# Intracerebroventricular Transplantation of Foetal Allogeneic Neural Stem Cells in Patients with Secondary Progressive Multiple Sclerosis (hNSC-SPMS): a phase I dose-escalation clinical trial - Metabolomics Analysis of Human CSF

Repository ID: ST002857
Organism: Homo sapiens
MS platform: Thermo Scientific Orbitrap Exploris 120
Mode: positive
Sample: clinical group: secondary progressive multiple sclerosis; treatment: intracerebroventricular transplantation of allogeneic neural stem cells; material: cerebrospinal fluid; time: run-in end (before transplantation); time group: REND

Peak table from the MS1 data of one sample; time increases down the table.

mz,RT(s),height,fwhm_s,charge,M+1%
618.1016,153,3.0e5,1,1,49
623.0573,153,2.8e5,1,1,41
463.3033,153,2.3e5,2,1,27
346.2717,153,2.2e5,2,1,23
691.0446,153,1.8e5,1,1,56
783.1671,153,1.0e5,2,1,67
713.0264,153,9.8e4,1,-,-
645.0387,153,6.9e4,1,-,-
556.1556,153,5.2e4,1,-,-
419.2769,153,3.3e5,2,1,29
554.1763,153,1.1e5,5,-,-
776.2326,153,1.0e5,5,1,70
688.1620,153,9.9e4,2,1,57
373.2952,153,6.5e4,1,-,-
324.2898,153,6.3e4,2,-,-
781.0138,153,5.5e4,1,-,-
926.2483,153,5.4e4,3,1,89
836.1994,153,4.6e4,4,1,75
392.3136,154,3.1e5,1,1,24
390.2980,154,3.1e5,2,1,28
781.1882,154,2.9e5,5,1,64
375.2506,154,2.4e5,2,-,-
363.2507,154,1.8e5,1,-,-
693.1175,154,1.3e5,2,-,-
493.0426,154,1.3e5,1,-,-
370.3316,154,7.8e4,1,-,-
841.1555,154,7.1e4,5,-,-
432.0675,154,5.6e4,4,-,-
503.3558,154,5.6e4,1,-,-
695.1152,154,5.3e4,2,1,45
523.1827,154,5.1e4,2,-,-
284.3312,154,4.9e4,3,-,-
855.2067,154,4.5e4,3,-,-
539.0481,154,2.8e5,1,-,-
278.2479,154,1.7e5,2,-,-
334.3106,154,1.1e5,1,-,-
638.1096,154,1.0e5,1,-,-
368.3160,154,8.0e4,1,-,-
375.3064,154,5.2e4,1,-,-
415.0366,154,4.6e4,2,-,-
459.3295,154,8.5e4,1,-,-
329.1595,154,7.2e4,5,-,-
125.0711,154,6.3e4,1,-,-
240.2322,154,5.3e4,1,-,-
385.2925,154,4.6e4,1,-,-
415.3031,154,3.3e5,1,-,-
712.1285,154,2.0e5,3,1,69
168.0550,155,6.5e5,2,-,-
374.0975,155,3.3e5,2,-,-
341.2663,155,2.7e5,2,-,-
443.2405,155,2.3e5,1,-,-
301.0586,155,1.8e5,2,-,-
469.0836,155,1.8e5,2,-,-
359.0284,155,1.5e5,2,-,-
121.4030,155,1.5e5,1,-,-
169.0347,155,8.6e4,2,-,-
449.1133,155,8.1e5,2,1,27
322.0778,155,7.1e5,2,-,-
543.0719,155,5.3e5,1,-,-
545.0688,155,3.2e5,2,-,-
621.0884,155,2.4e5,1,-,-
207.0330,155,2.3e5,2,-,-
174.0401,155,2.3e5,2,-,-
715.1060,155,1.9e5,2,-,-
519.1387,155,1.7e5,2,-,-
147.0663,155,1.4e5,2,-,-
225.0430,155,1.2e5,2,-,-
355.0699,155,7.9e5,2,1,19
713.1071,155,5.2e5,2,-,-
634.8764,155,4.6e5,9,-,-
177.0398,155,4.5e5,1,-,-
484.1503,155,4.0e5,2,-,-
150.0444,155,3.8e5,1,-,-
73.0465,155,3.6e5,1,-,-
300.0610,155,3.3e5,2,-,-
338.1089,155,3.2e5,2,-,-
770.8514,155,3.2e5,5,-,-
264.0902,155,2.5e5,2,-,-
191.0709,155,2.2e5,2,-,-
517.0501,155,2.0e5,2,-,-
468.1236,155,1.9e5,1,-,-
147.0643,155,1.8e5,2,-,-
375.0948,155,1.7e5,2,-,-
283.0483,155,1.5e5,2,-,-
323.0772,155,1.5e5,2,-,-
692.8349,155,1.4e5,2,-,-
242.0738,155,1.3e5,2,-,-
281.0460,155,1.3e5,3,-,-
382.0444,155,1.1e5,3,-,-
508.1890,156,8.5e5,2,1,36
566.8890,156,8.1e5,10,-,-
702.8639,156,5.3e5,9,-,-
838.8386,156,3.4e5,3,-,-
282.0506,156,3.3e5,2,-,-
249.0585,156,2.2e5,2,-,-
140.0682,156,2.1e5,2,-,-
130.1591,156,1.9e5,18,-,-
906.8251,156,1.7e5,2,-,-
150.1278,156,1.1e5,2,-,-
217.1047,156,1.0e5,21,-,-
